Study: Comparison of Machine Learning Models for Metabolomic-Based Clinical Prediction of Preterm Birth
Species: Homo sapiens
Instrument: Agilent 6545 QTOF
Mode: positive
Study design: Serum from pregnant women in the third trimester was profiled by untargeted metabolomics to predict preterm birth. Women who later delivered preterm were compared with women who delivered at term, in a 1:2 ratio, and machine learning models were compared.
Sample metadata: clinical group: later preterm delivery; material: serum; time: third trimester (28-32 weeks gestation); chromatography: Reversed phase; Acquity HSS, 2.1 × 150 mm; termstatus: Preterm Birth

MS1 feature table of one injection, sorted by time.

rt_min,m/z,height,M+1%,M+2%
1.28,333.045,9.6e2,-,-
1.28,240.998,9.1e2,-,-
1.28,205.028,7.2e2,-,-
1.28,103.995,6.2e2,-,-
1.29,174.991,2.5e3,-,-
1.29,172.040,1.6e3,-,-
1.29,124.507,8.9e2,-,-
1.29,130.525,8.9e2,-,-
1.29,161.030,6.6e2,-,-
1.29,149.010,6.5e2,-,-
1.29,185.984,6.3e2,-,-
1.29,196.057,6.1e2,-,-
1.30,245.099,4.0e3,-,-
1.30,170.012,2.0e3,-,-
1.30,172.059,1.5e3,-,-
1.30,167.079,1.1e3,-,-
1.30,295.065,6.2e2,-,-
1.30,176.029,1.7e3,-,-
1.30,275.109,1.1e3,-,-
1.30,162.017,9.2e2,-,-
1.31,110.975,1.1e3,-,-
1.31,207.044,6.5e2,-,-
1.31,219.017,1.2e3,-,-
1.31,203.089,6.3e2,-,-
1.32,103.022,1.3e3,-,-
1.32,193.973,1.1e3,-,-
1.32,357.006,9.1e2,-,-
1.32,235.996,7.6e2,-,-
1.32,234.999,9.9e2,-,-
1.32,117.054,7.3e2,-,-
1.33,244.993,2.9e3,-,-
1.33,112.530,1.3e3,-,-
1.34,337.040,1.4e3,-,-
1.34,188.001,1.3e3,-,-
1.34,210.073,8.7e2,-,-
1.34,259.024,7.8e2,-,-
1.35,157.046,4.2e3,-,-
1.35,212.089,3.0e3,-,-
1.35,169.058,6.6e2,-,-
1.37,376.087,9.4e2,-,-
1.38,201.030,6.7e2,-,-
1.38,251.073,6.1e2,-,-
1.39,250.104,2.0e3,15,-
1.39,393.189,8.0e2,-,-
1.40,262.095,1.5e3,-,-
1.41,216.054,1.3e3,-,-
1.42,249.028,1.2e3,-,-
1.42,354.142,7.8e2,-,-
1.42,232.026,7.4e2,-,-
1.43,114.025,6.7e2,-,-
1.43,154.083,3.0e3,-,-
1.43,269.053,1.8e3,-,-
1.44,192.979,2.0e3,-,-
1.44,162.997,9.9e2,-,-
1.50,235.048,2.8e3,-,-
1.50,327.095,1.3e3,-,-
1.51,163.047,2.3e3,16,-
1.51,189.007,1.6e3,-,-
1.51,251.020,6.1e2,-,-
1.52,191.023,1.3e3,-,-
1.53,87.063,7.1e2,-,-
1.54,86.060,2.5e3,-,-
1.56,128.070,3.6e3,-,-
1.56,109.076,2.1e3,-,-
1.56,98.059,6.8e2,-,-
1.56,138.053,2.2e3,-,-
1.57,167.079,1.3e3,-,-
1.58,191.971,8.5e2,-,-
1.59,137.019,1.0e3,-,-
1.59,94.503,9.6e2,-,-
1.59,86.517,2.1e3,-,-
1.60,200.060,6.6e2,-,-
1.60,163.018,6.3e2,-,-
1.61,181.026,7.5e2,-,-
1.62,150.052,2.6e3,-,-
1.62,200.127,9.7e2,-,-
1.62,156.063,7.1e2,-,-
1.62,204.123,2.5e3,-,-
1.63,241.067,2.2e3,-,-
1.63,66.004,2.0e3,-,-
1.63,251.020,6.7e2,-,-
1.64,72.937,2.9e3,-,-
1.64,226.143,6.6e2,-,-
1.64,327.095,9.5e2,-,-
1.65,261.093,1.0e3,-,-
1.65,314.119,7.7e2,-,-
1.66,122.964,1.8e3,-,-
1.67,185.078,3.4e3,-,-
1.67,182.985,1.5e3,-,-
1.67,129.065,1.1e3,-,-
1.67,237.034,1.5e3,-,-
1.67,146.117,1.3e3,-,-
1.68,175.059,3.1e3,13,-
1.68,162.036,1.9e3,-,-
1.68,98.025,1.2e3,-,-
1.68,323.064,7.0e2,-,-
1.68,171.062,3.4e3,-,-
1.68,123.536,6.9e2,-,-
1.69,88.076,1.7e3,-,-
1.69,165.063,1.2e3,-,-
